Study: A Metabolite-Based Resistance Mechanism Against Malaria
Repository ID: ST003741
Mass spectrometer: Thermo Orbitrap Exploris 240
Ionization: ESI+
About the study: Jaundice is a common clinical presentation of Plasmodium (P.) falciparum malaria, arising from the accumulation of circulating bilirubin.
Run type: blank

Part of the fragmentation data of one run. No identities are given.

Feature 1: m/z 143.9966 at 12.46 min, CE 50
#m/z	Abundance
72.081	100.00
82.763	32.45
50.277	28.49
76.540	28.44
120.966	26.46
60.082	25.17
56.869	24.77

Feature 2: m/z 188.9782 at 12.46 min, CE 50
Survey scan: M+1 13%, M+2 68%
#m/z	Abundance
63.970	100.00
120.982	90.58
169.722	90.58
75.778	90.38
70.512	87.45

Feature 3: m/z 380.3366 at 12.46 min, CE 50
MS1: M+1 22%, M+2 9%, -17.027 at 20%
#m/z	Abundance
364.920	100.00
187.668	94.78
133.712	93.31
166.101	88.28
67.619	78.27
192.867	76.12
53.646	75.05

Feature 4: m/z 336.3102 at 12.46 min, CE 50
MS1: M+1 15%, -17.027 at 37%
#m/z	Abundance
68.434	100.00
67.533	95.21
185.898	84.57
62.362	83.84
111.456	83.59
55.291	73.63
89.029	72.75

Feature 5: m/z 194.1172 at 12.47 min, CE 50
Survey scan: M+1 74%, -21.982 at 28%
#m/z	Abundance
135.044	100.00
194.118	61.28
58.065	28.56
107.049	28.20

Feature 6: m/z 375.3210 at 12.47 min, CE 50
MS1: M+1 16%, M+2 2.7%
#m/z	Abundance
291.101	100.00
120.004	99.41
130.089	88.09
134.961	82.86

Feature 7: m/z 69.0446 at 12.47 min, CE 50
#m/z	Abundance
69.045	100.00
62.005	10.10
40.902	9.94
56.931	9.23

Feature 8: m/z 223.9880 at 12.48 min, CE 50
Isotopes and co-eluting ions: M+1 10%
#m/z	Abundance
72.424	100.00
139.467	98.63
100.328	97.80
54.075	93.85
71.927	93.46
52.212	92.92

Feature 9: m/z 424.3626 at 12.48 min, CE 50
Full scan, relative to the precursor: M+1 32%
#m/z	Abundance
164.540	100.00
213.655	95.85
132.368	91.41
126.353	85.35

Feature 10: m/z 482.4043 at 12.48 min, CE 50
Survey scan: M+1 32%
#m/z	Abundance
375.072	100.00
459.657	90.19
89.060	87.70
194.195	85.69

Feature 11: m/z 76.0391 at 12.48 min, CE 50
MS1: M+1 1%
#m/z	Abundance
76.039	100.00
40.164	26.54
48.138	26.20

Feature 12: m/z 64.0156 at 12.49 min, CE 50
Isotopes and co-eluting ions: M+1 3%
#m/z	Abundance
41.885	100.00
44.699	98.49
58.134	90.28
55.825	87.21
57.584	86.33
50.109	84.96
58.409	82.52
42.251	81.93
62.131	81.93
41.844	80.42
44.159	80.22
62.210	78.76
47.711	78.56
41.687	77.15
44.762	74.76
50.057	71.04
60.038	70.17

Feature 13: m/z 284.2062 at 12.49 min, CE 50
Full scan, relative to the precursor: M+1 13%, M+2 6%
#m/z	Abundance
70.027	100.00
85.069	94.38
230.939	81.45
61.044	76.71

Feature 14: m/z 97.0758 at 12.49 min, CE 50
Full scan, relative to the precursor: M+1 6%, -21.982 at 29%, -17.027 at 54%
#m/z	Abundance
97.076	100.00
76.865	9.69

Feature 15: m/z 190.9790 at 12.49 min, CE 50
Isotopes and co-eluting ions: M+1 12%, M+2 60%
#m/z	Abundance
43.933	100.00
54.065	92.33
47.653	88.57
80.034	81.98

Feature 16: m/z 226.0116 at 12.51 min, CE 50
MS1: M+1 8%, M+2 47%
#m/z	Abundance
73.420	100.00
50.210	89.31
60.805	87.55
222.632	81.98
81.645	79.93
64.382	78.56
71.624	78.22

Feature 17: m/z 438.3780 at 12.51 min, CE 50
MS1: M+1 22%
#m/z	Abundance
336.048	100.00
150.755	90.82
85.065	89.45
67.365	86.47
125.718	84.18
186.390	83.54

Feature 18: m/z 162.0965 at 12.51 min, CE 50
#m/z	Abundance
115.088	100.00
112.321	62.94
48.612	57.18
68.831	53.56
155.197	53.47
107.671	52.93
63.130	51.03

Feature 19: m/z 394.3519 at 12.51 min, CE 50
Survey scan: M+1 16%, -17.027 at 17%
#m/z	Abundance
65.996	100.00
56.185	96.34
76.420	90.77
139.573	87.74
52.111	87.65
89.334	86.13
50.723	80.66
72.950	77.44

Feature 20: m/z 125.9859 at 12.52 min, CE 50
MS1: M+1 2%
#m/z	Abundance
84.960	100.00
64.368	66.94
88.624	61.91
58.515	58.40
101.333	52.59
71.448	49.68
43.728	47.83
122.521	47.07

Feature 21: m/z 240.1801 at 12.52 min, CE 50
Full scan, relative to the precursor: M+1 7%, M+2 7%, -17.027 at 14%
#m/z	Abundance
144.431	100.00
50.387	96.34
187.172	95.70
181.418	94.73
107.042	88.57
57.381	86.43
51.504	86.38

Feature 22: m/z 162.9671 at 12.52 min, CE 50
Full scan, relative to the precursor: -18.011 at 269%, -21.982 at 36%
#m/z	Abundance
64.576	100.00
58.182	92.63
137.052	91.02
84.711	90.23
51.330	89.36
45.164	89.11
59.871	87.89

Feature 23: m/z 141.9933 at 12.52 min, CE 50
#m/z	Abundance
118.968	100.00
60.979	78.27
133.865	77.25

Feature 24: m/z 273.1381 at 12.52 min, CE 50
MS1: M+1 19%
#m/z	Abundance
180.080	100.00
254.076	58.01
82.936	57.18
154.962	54.15

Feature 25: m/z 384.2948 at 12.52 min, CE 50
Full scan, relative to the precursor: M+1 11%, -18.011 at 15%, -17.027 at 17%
#m/z	Abundance
296.298	100.00
245.902	90.23
191.804	82.28

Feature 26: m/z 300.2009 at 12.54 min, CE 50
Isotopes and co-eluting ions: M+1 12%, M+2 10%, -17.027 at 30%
#m/z	Abundance
219.931	100.00
50.868	92.63
143.422	90.28
69.025	86.13
79.731	81.49

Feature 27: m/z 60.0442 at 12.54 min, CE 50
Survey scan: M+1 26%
#m/z	Abundance
60.044	100.00
43.018	33.54
42.034	2.20

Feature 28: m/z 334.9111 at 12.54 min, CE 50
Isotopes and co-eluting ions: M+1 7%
#m/z	Abundance
53.596	100.00
69.130	94.09
123.576	91.60
81.957	85.11
288.881	83.89
175.741	82.76
179.166	81.20
52.105	80.91

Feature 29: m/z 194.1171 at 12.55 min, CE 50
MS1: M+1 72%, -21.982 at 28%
#m/z	Abundance
135.044	100.00
194.118	57.23
58.065	37.43
107.049	21.12
68.942	7.21

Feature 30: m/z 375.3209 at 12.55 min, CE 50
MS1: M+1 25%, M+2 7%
#m/z	Abundance
153.111	100.00
170.594	95.51
84.991	94.34

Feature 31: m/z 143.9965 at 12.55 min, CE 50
#m/z	Abundance
72.081	100.00
70.247	55.47
40.617	53.76
56.508	51.37
51.554	48.22
51.521	45.58
49.310	45.26
89.869	44.09
49.854	42.92

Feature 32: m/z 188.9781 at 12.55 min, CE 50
#m/z	Abundance
68.169	100.00
114.855	99.48
66.223	92.92
62.237	90.45
50.397	84.37
49.171	83.42
70.508	82.42

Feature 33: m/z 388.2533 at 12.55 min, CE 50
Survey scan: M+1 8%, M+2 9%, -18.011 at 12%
#m/z	Abundance
79.951	100.00
201.112	86.33
139.001	80.47
74.006	74.46

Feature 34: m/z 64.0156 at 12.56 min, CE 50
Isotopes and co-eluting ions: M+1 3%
#m/z	Abundance
50.745	100.00

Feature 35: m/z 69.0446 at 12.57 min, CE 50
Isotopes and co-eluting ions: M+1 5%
#m/z	Abundance
69.045	100.00
58.170	13.37
47.589	10.27
41.445	10.25
41.062	10.19

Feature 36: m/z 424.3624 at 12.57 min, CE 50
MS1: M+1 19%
#m/z	Abundance
78.362	100.00
79.968	99.61
232.323	98.00
73.143	95.21
70.957	91.99
103.754	89.55
54.139	81.88

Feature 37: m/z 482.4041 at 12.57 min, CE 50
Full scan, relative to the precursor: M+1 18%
#m/z	Abundance
99.704	100.00
249.712	92.92
95.199	84.96
145.768	83.01
64.060	80.52

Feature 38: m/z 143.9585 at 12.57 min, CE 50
#m/z	Abundance
72.081	100.00
43.519	47.56
60.542	39.40
49.807	38.82
48.017	35.28
69.607	33.91

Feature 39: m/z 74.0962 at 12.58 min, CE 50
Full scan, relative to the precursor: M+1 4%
#m/z	Abundance
74.096	100.00
46.065	10.27

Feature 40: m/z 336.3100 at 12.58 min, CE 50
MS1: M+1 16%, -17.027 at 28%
#m/z	Abundance
89.747	100.00
65.562	95.36
136.196	95.31
69.768	94.14
106.457	93.95
64.760	93.36
53.413	91.89
63.469	91.50

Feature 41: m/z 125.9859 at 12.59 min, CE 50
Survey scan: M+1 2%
#m/z	Abundance
84.960	100.00
108.045	51.56
63.022	49.58
66.895	46.56

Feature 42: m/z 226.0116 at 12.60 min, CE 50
#m/z	Abundance
109.852	100.00
70.898	98.97
127.917	79.98

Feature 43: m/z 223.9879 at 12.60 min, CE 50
#m/z	Abundance
52.933	100.00
175.012	93.65
74.810	90.28
116.054	75.83

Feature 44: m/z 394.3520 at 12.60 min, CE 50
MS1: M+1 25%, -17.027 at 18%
#m/z	Abundance
76.475	100.00
52.100	85.64
134.651	82.32
378.026	81.79
125.623	80.91
144.900	76.42
78.876	72.31

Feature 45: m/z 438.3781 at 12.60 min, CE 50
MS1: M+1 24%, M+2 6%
#m/z	Abundance
270.881	100.00
78.561	97.66
91.782	90.97

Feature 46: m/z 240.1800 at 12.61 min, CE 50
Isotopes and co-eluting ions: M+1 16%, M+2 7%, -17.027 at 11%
#m/z	Abundance
142.143	100.00
86.827	85.35
156.869	83.30
147.834	80.52
76.502	78.66
56.629	76.71
142.530	73.19
108.662	72.75
81.351	72.56

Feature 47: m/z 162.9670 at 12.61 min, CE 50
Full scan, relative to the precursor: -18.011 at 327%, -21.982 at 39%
#m/z	Abundance
41.695	100.00
108.171	98.19
61.465	96.44
44.170	93.07
76.941	91.26
84.637	89.55

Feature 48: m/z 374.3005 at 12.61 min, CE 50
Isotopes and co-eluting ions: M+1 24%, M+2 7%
#m/z	Abundance
70.428	100.00
69.009	96.44
83.661	95.31
301.740	93.80
66.263	92.24
57.310	88.53
96.451	84.86

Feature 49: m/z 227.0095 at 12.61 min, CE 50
#m/z	Abundance
60.287	100.00
81.946	91.50

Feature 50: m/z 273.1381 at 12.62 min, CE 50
#m/z	Abundance
180.080	100.00
201.091	50.98
88.184	44.82
60.327	44.26
160.486	43.73
135.021	42.53
60.332	39.70
198.343	38.82

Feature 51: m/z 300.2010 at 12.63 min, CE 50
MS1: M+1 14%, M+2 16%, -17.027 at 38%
#m/z	Abundance
140.709	100.00
252.131	99.80
55.169	97.80
61.069	97.80
58.292	88.48

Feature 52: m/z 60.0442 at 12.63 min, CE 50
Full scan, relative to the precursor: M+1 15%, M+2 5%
#m/z	Abundance
60.044	100.00
43.018	38.31
42.034	1.53

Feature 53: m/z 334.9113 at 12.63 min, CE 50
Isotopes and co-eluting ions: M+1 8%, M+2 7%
#m/z	Abundance
182.095	100.00
219.262	95.90
124.958	92.58
94.068	91.21

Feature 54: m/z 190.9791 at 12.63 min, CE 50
#m/z	Abundance
185.269	100.00
47.682	89.11

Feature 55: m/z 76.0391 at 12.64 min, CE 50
#m/z	Abundance
76.039	100.00
50.377	35.89

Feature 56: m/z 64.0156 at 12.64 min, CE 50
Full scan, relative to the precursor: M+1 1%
#m/z	Abundance
53.681	100.00
62.176	72.56
40.459	67.09

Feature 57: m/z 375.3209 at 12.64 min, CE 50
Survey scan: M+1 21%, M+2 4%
#m/z	Abundance
106.063	100.00
206.414	92.58
90.347	88.57
77.166	87.26

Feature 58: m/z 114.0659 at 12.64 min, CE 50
#m/z	Abundance
44.049	100.00
114.066	89.50
72.081	40.70
53.892	19.30
86.065	17.57

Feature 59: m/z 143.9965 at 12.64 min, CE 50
#m/z	Abundance
72.081	100.00
56.056	39.11
51.544	36.06
68.293	31.52

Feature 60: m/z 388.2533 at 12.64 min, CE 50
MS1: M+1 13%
#m/z	Abundance
94.271	100.00
51.209	79.93
331.438	78.52
357.856	75.83
367.094	73.63
74.906	70.80
220.549	66.41

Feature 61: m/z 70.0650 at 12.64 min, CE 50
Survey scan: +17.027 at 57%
#m/z	Abundance
70.065	100.00
53.914	22.12

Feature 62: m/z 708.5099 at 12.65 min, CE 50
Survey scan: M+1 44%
#m/z	Abundance
495.264	100.00
508.147	60.35
294.723	51.95
424.468	42.70

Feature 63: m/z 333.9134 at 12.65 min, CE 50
#m/z	Abundance
91.054	100.00
92.057	68.21
58.065	49.58
253.075	35.67
235.746	35.40
173.162	34.79
191.895	34.62
101.888	32.42

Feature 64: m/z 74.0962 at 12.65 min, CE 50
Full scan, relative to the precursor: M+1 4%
#m/z	Abundance
74.096	100.00
46.065	10.06

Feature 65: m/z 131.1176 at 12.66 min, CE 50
#m/z	Abundance
131.118	100.00
57.070	19.15

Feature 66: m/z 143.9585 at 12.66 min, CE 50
#m/z	Abundance
72.081	100.00
128.032	40.50
95.071	37.18
80.032	36.60

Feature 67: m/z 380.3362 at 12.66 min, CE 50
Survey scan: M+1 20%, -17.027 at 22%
#m/z	Abundance
104.491	100.00
70.525	98.00
189.079	82.86

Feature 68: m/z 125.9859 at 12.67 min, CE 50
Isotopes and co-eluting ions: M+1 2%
#m/z	Abundance
84.960	100.00
66.551	65.43
93.976	61.47
110.860	61.28
94.391	60.64
72.756	57.03
42.119	56.54
85.858	55.22
91.738	53.61
60.803	51.71

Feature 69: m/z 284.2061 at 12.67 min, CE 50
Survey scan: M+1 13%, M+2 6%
#m/z	Abundance
72.495	100.00
110.018	93.51
197.884	92.04
215.294	82.67
51.430	79.59
73.261	72.66

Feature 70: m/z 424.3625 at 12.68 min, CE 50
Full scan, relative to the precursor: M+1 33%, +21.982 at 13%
#m/z	Abundance
164.777	100.00
159.270	94.97
313.797	90.14

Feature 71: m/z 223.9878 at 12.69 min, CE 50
#m/z	Abundance
181.042	100.00
154.430	99.66
154.953	95.56
206.717	91.55
104.361	85.99
59.269	82.42

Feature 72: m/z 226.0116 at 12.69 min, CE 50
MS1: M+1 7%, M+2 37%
#m/z	Abundance
76.142	100.00
53.052	96.88
182.647	93.02
167.095	89.79

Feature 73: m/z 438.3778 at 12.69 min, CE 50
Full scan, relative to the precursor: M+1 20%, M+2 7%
#m/z	Abundance
246.161	100.00
77.667	93.55
414.691	86.82
77.015	85.16
53.670	81.64

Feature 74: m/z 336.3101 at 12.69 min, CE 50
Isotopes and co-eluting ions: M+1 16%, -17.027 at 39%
#m/z	Abundance
93.411	100.00
94.962	86.04
111.428	83.69
142.660	83.15
59.890	82.47
304.054	79.35
63.388	79.20
